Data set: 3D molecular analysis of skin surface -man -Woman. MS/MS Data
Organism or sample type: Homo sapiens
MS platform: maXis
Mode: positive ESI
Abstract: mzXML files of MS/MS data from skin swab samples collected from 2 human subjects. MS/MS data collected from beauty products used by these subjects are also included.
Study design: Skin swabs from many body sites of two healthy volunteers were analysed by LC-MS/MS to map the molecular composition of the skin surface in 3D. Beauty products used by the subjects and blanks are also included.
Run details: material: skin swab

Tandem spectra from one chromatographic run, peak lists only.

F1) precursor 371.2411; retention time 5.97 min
m/z | 106.129 | 155.145 | 204.210 | 227.129 | 259.162 | 273.169 | 275.117 | 336.378 | 349.194 | 362.689 | 369.031 | 369.196 | 369.348 | 371.243
I | 26 | 23 | 28 | 29 | 20 | 20 | 22 | 20 | 26 | 22 | 22 | 20 | 21 | 100

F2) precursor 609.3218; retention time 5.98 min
m/z | 265.066 | 267.150 | 270.148 | 276.178 | 280.188 | 305.210 | 337.105 | 338.112 | 439.241 | 489.494 | 562.329 | 573.423 | 607.361 | 609.324
I | 23 | 19 | 24 | 23 | 27 | 22 | 73 | 39 | 29 | 25 | 25 | 22 | 20 | 100

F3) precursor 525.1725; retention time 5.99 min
m/z | 105.080 | 142.092 | 185.089 | 194.166 | 343.693 | 359.750 | 367.096 | 371.218 | 377.944 | 487.783 | 504.317 | 509.228 | 522.172 | 525.178
I | 19 | 16 | 18 | 17 | 17 | 16 | 34 | 15 | 17 | 16 | 16 | 18 | 16 | 100

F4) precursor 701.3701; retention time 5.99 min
m/z | 85.895 | 107.085 | 145.097 | 153.070 | 157.103 | 219.097 | 299.224 | 303.169 | 345.208 | 365.237 | 375.230 | 471.244 | 587.338 | 608.827
I | 74 | 77 | 79 | 84 | 82 | 71 | 73 | 76 | 89 | 76 | 82 | 100 | 71 | 74

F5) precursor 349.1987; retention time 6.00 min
m/z | 119.077 | 132.076 | 157.120 | 235.103 | 259.131 | 281.172 | 291.208 | 307.258 | 310.210 | 317.232 | 331.193 | 347.208 | 347.245 | 349.200
I | 23 | 42 | 35 | 34 | 40 | 43 | 23 | 31 | 40 | 37 | 39 | 41 | 38 | 100

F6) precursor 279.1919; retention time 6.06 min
m/z | 95.086 | 109.097 | 113.004 | 120.044 | 207.134 | 207.813 | 241.119 | 242.766 | 243.145 | 261.195 | 277.125 | 277.176 | 279.195
I | 34 | 25 | 41 | 23 | 51 | 33 | 20 | 9 | 37 | 28 | 10 | 55 | 100

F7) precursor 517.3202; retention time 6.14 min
m/z | 133.100 | 149.061 | 184.070 | 261.118 | 337.120 | 364.218 | 397.260 | 415.231 | 451.282 | 459.236 | 497.328 | 514.292 | 515.303 | 515.367
I | 86 | 68 | 73 | 66 | 75 | 79 | 100 | 80 | 89 | 88 | 75 | 71 | 73 | 75

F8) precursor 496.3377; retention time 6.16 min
m/z | 184.071 | 197.128 | 294.215 | 314.275 | 326.972 | 331.293 | 334.173 | 341.133 | 359.116 | 399.235 | 438.704 | 477.290 | 494.204 | 496.345
I | 39 | 37 | 43 | 40 | 34 | 100 | 39 | 35 | 39 | 37 | 43 | 73 | 35 | 69

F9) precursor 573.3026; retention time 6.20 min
m/z | 151.111 | 155.017 | 225.115 | 233.092 | 241.134 | 313.275 | 314.286 | 435.217 | 534.809 | 537.294 | 543.302 | 552.335 | 555.293 | 570.761
I | 17 | 20 | 20 | 17 | 22 | 100 | 31 | 19 | 21 | 36 | 17 | 20 | 17 | 18

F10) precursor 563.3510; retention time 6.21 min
m/z | 110.973 | 168.028 | 180.991 | 223.229 | 235.099 | 249.168 | 307.181 | 337.103 | 357.255 | 365.134 | 424.135 | 561.282 | 561.401 | 563.350
I | 37 | 46 | 46 | 38 | 38 | 43 | 43 | 37 | 38 | 37 | 43 | 53 | 46 | 100

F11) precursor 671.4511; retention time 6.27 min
m/z | 93.989 | 104.997 | 139.109 | 150.108 | 219.065 | 249.127 | 313.179 | 382.204 | 461.188 | 657.344 | 669.320 | 669.407 | 669.458 | 671.453
I | 46 | 46 | 44 | 41 | 50 | 41 | 46 | 41 | 53 | 44 | 44 | 80 | 62 | 100

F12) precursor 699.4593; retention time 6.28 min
m/z | 111.082 | 337.100 | 405.294 | 413.265 | 414.270 | 435.242 | 455.367 | 540.324 | 542.273 | 567.348 | 685.382 | 689.368 | 695.454 | 696.411
I | 68 | 73 | 94 | 68 | 67 | 74 | 76 | 80 | 71 | 70 | 80 | 100 | 73 | 73

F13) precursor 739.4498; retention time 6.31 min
m/z | 149.129 | 163.091 | 190.119 | 284.150 | 425.210 | 431.215 | 488.121 | 525.278 | 564.313 | 694.876 | 724.369 | 736.410 | 737.435 | 737.493
I | 43 | 38 | 39 | 47 | 36 | 40 | 53 | 35 | 39 | 47 | 40 | 46 | 100 | 49

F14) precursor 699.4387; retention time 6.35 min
m/z | 161.995 | 356.210 | 360.173 | 365.127 | 435.246 | 461.359 | 497.289 | 555.817 | 623.376 | 682.425 | 696.437 | 697.406 | 697.440 | 699.439
I | 33 | 47 | 36 | 66 | 45 | 40 | 37 | 41 | 33 | 34 | 34 | 100 | 69 | 74

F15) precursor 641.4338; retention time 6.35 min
m/z | 139.109 | 143.105 | 302.179 | 365.135 | 435.325 | 454.336 | 495.302 | 497.333 | 523.082 | 599.288 | 623.428 | 623.468 | 638.415 | 639.399
I | 38 | 36 | 33 | 100 | 42 | 38 | 37 | 36 | 43 | 35 | 47 | 38 | 36 | 33

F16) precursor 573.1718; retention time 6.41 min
m/z | 149.061 | 207.136 | 239.096 | 335.208 | 365.135 | 366.131 | 380.214 | 385.259 | 390.199 | 487.405 | 519.361 | 536.804 | 571.316 | 573.171
I | 5 | 5 | 5 | 5 | 11 | 5 | 5 | 5 | 5 | 4 | 5 | 5 | 6 | 100

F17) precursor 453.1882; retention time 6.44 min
m/z | 121.060 | 247.002 | 333.254 | 338.118 | 362.087 | 365.199 | 399.167 | 415.328 | 428.154 | 428.183 | 443.218 | 450.762 | 451.295 | 453.192
I | 12 | 9 | 13 | 14 | 10 | 9 | 10 | 9 | 13 | 12 | 9 | 10 | 12 | 100

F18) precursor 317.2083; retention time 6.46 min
m/z | 95.090 | 149.063 | 189.089 | 193.001 | 209.097 | 237.069 | 239.225 | 245.222 | 279.143 | 314.762 | 315.145 | 315.197 | 315.225 | 317.209
I | 15 | 40 | 13 | 17 | 13 | 15 | 13 | 13 | 13 | 14 | 16 | 22 | 24 | 100

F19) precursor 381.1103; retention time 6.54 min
m/z | 95.082 | 105.027 | 186.052 | 221.114 | 238.158 | 270.207 | 273.239 | 363.266 | 363.326 | 372.204 | 378.129 | 379.330 | 381.112
I | 14 | 5 | 13 | 20 | 19 | 7 | 7 | 19 | 8 | 17 | 12 | 16 | 100

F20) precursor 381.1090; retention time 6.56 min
m/z | 105.072 | 119.090 | 171.102 | 196.782 | 215.798 | 219.124 | 249.180 | 266.084 | 271.157 | 298.333 | 343.254 | 379.210 | 379.270 | 381.111
I | 29 | 31 | 17 | 22 | 30 | 14 | 19 | 26 | 24 | 21 | 25 | 24 | 17 | 100

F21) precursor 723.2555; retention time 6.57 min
m/z | 126.135 | 137.133 | 184.073 | 224.164 | 359.237 | 365.128 | 368.691 | 381.110 | 381.272 | 382.111 | 383.112 | 413.287 | 670.339 | 720.449
I | 4 | 3 | 3 | 3 | 3 | 9 | 3 | 100 | 3 | 17 | 13 | 3 | 3 | 4

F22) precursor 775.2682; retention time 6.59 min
m/z | 105.029 | 119.051 | 271.235 | 297.100 | 365.137 | 366.134 | 367.138 | 433.128 | 435.039 | 435.280 | 436.256 | 499.266 | 513.364 | 519.319
I | 6 | 8 | 9 | 6 | 100 | 32 | 16 | 14 | 6 | 10 | 10 | 8 | 7 | 8

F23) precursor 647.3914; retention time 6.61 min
m/z | 161.097 | 280.174 | 305.176 | 351.138 | 365.134 | 366.137 | 425.338 | 531.409 | 600.175 | 637.407 | 641.272 | 644.490 | 644.896 | 645.391
I | 33 | 33 | 29 | 27 | 100 | 66 | 35 | 31 | 29 | 29 | 28 | 31 | 34 | 33

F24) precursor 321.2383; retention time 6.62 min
m/z | 139.149 | 171.102 | 188.200 | 208.968 | 229.162 | 245.222 | 248.204 | 263.755 | 264.247 | 270.129 | 284.019 | 319.042 | 319.273 | 321.239
I | 18 | 20 | 17 | 20 | 26 | 19 | 22 | 19 | 18 | 16 | 16 | 15 | 17 | 100

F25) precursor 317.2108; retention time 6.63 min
m/z | 99.072 | 105.031 | 141.072 | 182.177 | 214.978 | 232.073 | 255.217 | 259.220 | 271.153 | 278.236 | 312.950 | 315.211 | 317.206
I | 15 | 12 | 16 | 14 | 15 | 13 | 15 | 17 | 18 | 20 | 12 | 24 | 100

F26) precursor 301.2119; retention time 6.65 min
m/z | 121.014 | 189.053 | 191.174 | 208.933 | 233.144 | 258.244 | 263.235 | 271.206 | 281.148 | 285.173 | 285.271 | 286.163 | 290.180 | 299.214
I | 33 | 26 | 34 | 39 | 28 | 34 | 36 | 23 | 29 | 100 | 27 | 25 | 48 | 35

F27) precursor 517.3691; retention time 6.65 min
m/z | 123.076 | 227.128 | 232.291 | 245.145 | 246.114 | 246.149 | 311.262 | 313.260 | 334.148 | 427.249 | 431.278 | 482.365 | 499.350 | 517.376
I | 35 | 50 | 42 | 39 | 42 | 35 | 37 | 34 | 38 | 36 | 34 | 39 | 34 | 100

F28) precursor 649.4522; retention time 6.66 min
m/z | 104.101 | 125.002 | 169.104 | 171.100 | 184.070 | 345.685 | 355.204 | 378.133 | 422.277 | 468.401 | 611.447 | 628.430 | 635.399 | 649.449
I | 41 | 44 | 55 | 47 | 82 | 47 | 44 | 45 | 40 | 44 | 40 | 47 | 40 | 100

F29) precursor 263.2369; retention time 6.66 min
m/z | 166.125 | 167.799 | 173.058 | 175.143 | 188.167 | 193.081 | 208.991 | 211.117 | 244.089 | 261.104 | 261.130
I | 47 | 56 | 40 | 35 | 38 | 36 | 17 | 34 | 35 | 78 | 100

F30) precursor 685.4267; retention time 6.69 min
m/z | 159.115 | 171.094 | 187.112 | 271.196 | 357.105 | 357.903 | 365.123 | 497.330 | 498.363 | 499.303 | 579.291 | 682.403 | 683.435 | 685.424
I | 17 | 20 | 17 | 18 | 18 | 17 | 18 | 43 | 18 | 17 | 16 | 18 | 22 | 100
